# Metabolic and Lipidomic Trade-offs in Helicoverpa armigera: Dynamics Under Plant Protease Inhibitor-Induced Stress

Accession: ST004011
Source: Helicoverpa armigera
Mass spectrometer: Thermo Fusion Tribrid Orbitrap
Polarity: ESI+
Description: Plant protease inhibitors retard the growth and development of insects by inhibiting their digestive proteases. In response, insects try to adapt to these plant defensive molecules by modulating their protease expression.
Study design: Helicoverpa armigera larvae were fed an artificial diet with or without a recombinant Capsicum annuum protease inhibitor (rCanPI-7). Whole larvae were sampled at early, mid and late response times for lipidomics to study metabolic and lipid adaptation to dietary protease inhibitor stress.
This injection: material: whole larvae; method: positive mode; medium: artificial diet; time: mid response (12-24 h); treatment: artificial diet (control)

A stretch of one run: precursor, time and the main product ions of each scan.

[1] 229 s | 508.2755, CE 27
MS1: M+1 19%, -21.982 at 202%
336.3239 = 1
360.1832 = 1
508.2718 = 100

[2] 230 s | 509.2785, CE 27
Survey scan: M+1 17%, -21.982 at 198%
184.0719 = 1
337.3264 = 1
360.1821 = 1
509.2747 = 100

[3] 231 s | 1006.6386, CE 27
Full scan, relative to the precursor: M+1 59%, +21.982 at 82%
86.0959 = 4
104.1064 = 32
184.0721 = 100
504.3419 = 13
522.3518 = 47

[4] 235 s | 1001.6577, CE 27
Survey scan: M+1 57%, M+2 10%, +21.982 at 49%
75.9122 = 4
104.1064 = 31
114.1299 = 4
134.9375 = 4
137.1730 = 5
184.0721 = 100
198.7887 = 4
256.2413 = 5
395.1289 = 5
407.1460 = 5
407.1809 = 6
485.2609 = 5
504.3413 = 14
522.3517 = 57
561.7579 = 5
727.4871 = 5

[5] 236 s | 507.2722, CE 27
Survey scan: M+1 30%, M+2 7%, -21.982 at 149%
359.1805 = 2
507.2683 = 100

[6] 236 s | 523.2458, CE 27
86.0960 = 3
104.1065 = 25
105.1098 = 6
184.0722 = 100
185.0756 = 24
505.3451 = 9
523.2422 = 8

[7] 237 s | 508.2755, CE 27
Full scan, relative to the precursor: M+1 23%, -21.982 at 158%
336.3233 = 1
359.1802 = 1
360.1836 = 2
508.2717 = 100

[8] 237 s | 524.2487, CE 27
86.0960 = 4
104.1064 = 31
105.1098 = 10
167.9786 = 4
184.0721 = 100
185.0756 = 38
186.0764 = 28
339.2870 = 7
463.2167 = 13
506.3476 = 11
524.2451 = 12

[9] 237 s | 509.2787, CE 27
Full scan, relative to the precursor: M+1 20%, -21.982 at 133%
100.0270 = 1
116.0333 = 1
184.0721 = 1
337.3275 = 1
361.1875 = 1
406.3515 = 1
419.7062 = 1
509.2747 = 100

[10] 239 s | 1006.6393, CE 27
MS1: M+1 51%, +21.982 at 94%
77.9975 = 4
81.1147 = 3
86.0959 = 3
95.0504 = 3
104.1064 = 26
115.8455 = 3
184.0721 = 100
345.9754 = 4
352.4262 = 3
366.1991 = 3
460.5363 = 3
504.3423 = 7
522.3513 = 31
535.3230 = 3
580.4061 = 3
918.3962 = 3

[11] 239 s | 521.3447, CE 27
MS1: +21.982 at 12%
86.0959 = 2
104.1064 = 14
105.1095 = 3
184.0721 = 100
185.0755 = 23
503.3294 = 4
521.3387 = 5

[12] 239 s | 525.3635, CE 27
79.0808 = 3
104.1064 = 34
105.1098 = 13
106.1104 = 3
124.9991 = 3
167.9785 = 7
184.0721 = 100
185.0756 = 52
185.9883 = 2
186.0764 = 62
187.0801 = 13
201.1310 = 2
213.2024 = 2
339.2866 = 4
340.2908 = 16
412.9454 = 3
463.2169 = 3
464.2201 = 29
507.3519 = 15
511.7690 = 3
525.3604 = 20

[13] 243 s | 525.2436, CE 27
86.0260 = 2
104.1064 = 24
105.1100 = 12
167.9788 = 8
184.0722 = 85
185.0757 = 44
186.0764 = 47
187.0798 = 9
190.0875 = 2
317.0175 = 2
339.2893 = 3
340.2903 = 15
406.2980 = 3
406.3594 = 2
406.3867 = 2
438.5157 = 2
463.2171 = 3
464.2201 = 23
507.3513 = 9
525.2407 = 100

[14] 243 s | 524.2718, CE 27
86.0960 = 3
104.1064 = 26
105.1098 = 10
167.9786 = 3
184.0721 = 100
185.0757 = 39
186.0764 = 25
339.2871 = 10
463.2166 = 12
506.3478 = 11

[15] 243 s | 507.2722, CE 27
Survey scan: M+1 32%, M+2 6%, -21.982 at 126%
359.1806 = 2
507.2685 = 100

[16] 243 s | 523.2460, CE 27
86.0960 = 3
104.1065 = 25
105.1098 = 6
184.0722 = 100
185.0756 = 24
505.3451 = 9
523.2424 = 18

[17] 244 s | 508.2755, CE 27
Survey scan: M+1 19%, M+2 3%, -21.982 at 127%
359.1805 = 1
360.1835 = 1
508.2718 = 100

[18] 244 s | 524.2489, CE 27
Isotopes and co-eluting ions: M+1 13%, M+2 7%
86.0960 = 3
104.1064 = 30
105.1097 = 9
167.9785 = 5
184.0721 = 100
185.0756 = 35
186.0764 = 27
339.2870 = 11
463.2166 = 13
506.3478 = 10

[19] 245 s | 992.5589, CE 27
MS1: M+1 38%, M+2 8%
507.2682 = 100
508.2716 = 100

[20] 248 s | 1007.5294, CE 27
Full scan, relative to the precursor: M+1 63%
104.1062 = 3
120.0751 = 2
152.1526 = 2
184.0720 = 8
203.1564 = 2
305.0934 = 2
308.9902 = 3
406.9637 = 3
406.9973 = 3
522.3541 = 3
523.2087 = 2
523.2421 = 100
705.9755 = 3
786.1844 = 3

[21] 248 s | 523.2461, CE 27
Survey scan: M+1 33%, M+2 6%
86.0960 = 3
104.1064 = 24
105.1097 = 5
184.0721 = 100
185.0756 = 23
505.3448 = 8
523.2421 = 21

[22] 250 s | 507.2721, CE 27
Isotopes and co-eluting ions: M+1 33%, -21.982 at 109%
359.1807 = 2
507.2686 = 100

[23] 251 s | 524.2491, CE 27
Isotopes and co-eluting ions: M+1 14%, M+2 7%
86.0960 = 4
104.1065 = 29
105.1098 = 9
167.9787 = 5
184.0722 = 100
185.0757 = 37
186.0764 = 26
339.2871 = 14
463.2167 = 15
506.3476 = 10

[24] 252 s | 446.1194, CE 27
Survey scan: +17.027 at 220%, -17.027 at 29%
85.9635 = 4
91.0570 = 37
109.0820 = 4
112.0661 = 4
133.0852 = 6
148.8227 = 5
148.8351 = 6
148.8448 = 6
148.8559 = 7
148.8668 = 5
149.0441 = 21
150.0433 = 6
167.0543 = 18
181.8761 = 4
225.0410 = 8
226.0416 = 5
256.1366 = 5
325.9862 = 6
340.3556 = 9
341.0157 = 9
342.0158 = 15
343.9954 = 6
359.0264 = 35
360.0265 = 100
384.3818 = 7
428.8325 = 4

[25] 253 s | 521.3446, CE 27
104.1064 = 12
105.1096 = 3
184.0720 = 100
185.0757 = 21
503.3296 = 3
521.3412 = 5

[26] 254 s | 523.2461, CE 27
86.0960 = 3
104.1065 = 24
105.1098 = 6
184.0721 = 100
185.0756 = 23
505.3452 = 7
523.2422 = 16

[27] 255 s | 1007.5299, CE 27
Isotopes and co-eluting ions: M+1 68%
104.1063 = 21
107.0415 = 17
130.8791 = 18
142.8677 = 20
148.8371 = 33
148.8474 = 40
148.8590 = 35
148.8687 = 18
184.0718 = 28
221.8572 = 19
271.1345 = 17
272.0467 = 21
303.0248 = 18
327.2212 = 18
406.6595 = 22
523.2415 = 100
682.6844 = 21
704.0824 = 24
767.6195 = 20
882.9890 = 21
885.1933 = 19

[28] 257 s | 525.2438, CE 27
104.1065 = 32
105.1097 = 10
117.0400 = 7
118.1295 = 7
167.9788 = 11
184.0721 = 100
185.0758 = 57
186.0765 = 51
187.0796 = 13
275.9721 = 7
276.2273 = 6
340.2903 = 41
464.2198 = 46
507.3509 = 14
525.2377 = 69

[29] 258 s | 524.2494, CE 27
86.0960 = 3
104.1064 = 31
105.1098 = 9
167.9786 = 4
184.0721 = 100
185.0756 = 35
186.0764 = 26
339.2869 = 13
463.2164 = 14
506.3475 = 9
524.2443 = 4

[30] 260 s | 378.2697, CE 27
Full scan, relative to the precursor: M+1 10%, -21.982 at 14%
89.0367 = 4
114.8413 = 5
126.9085 = 4
249.9884 = 5
378.2669 = 100
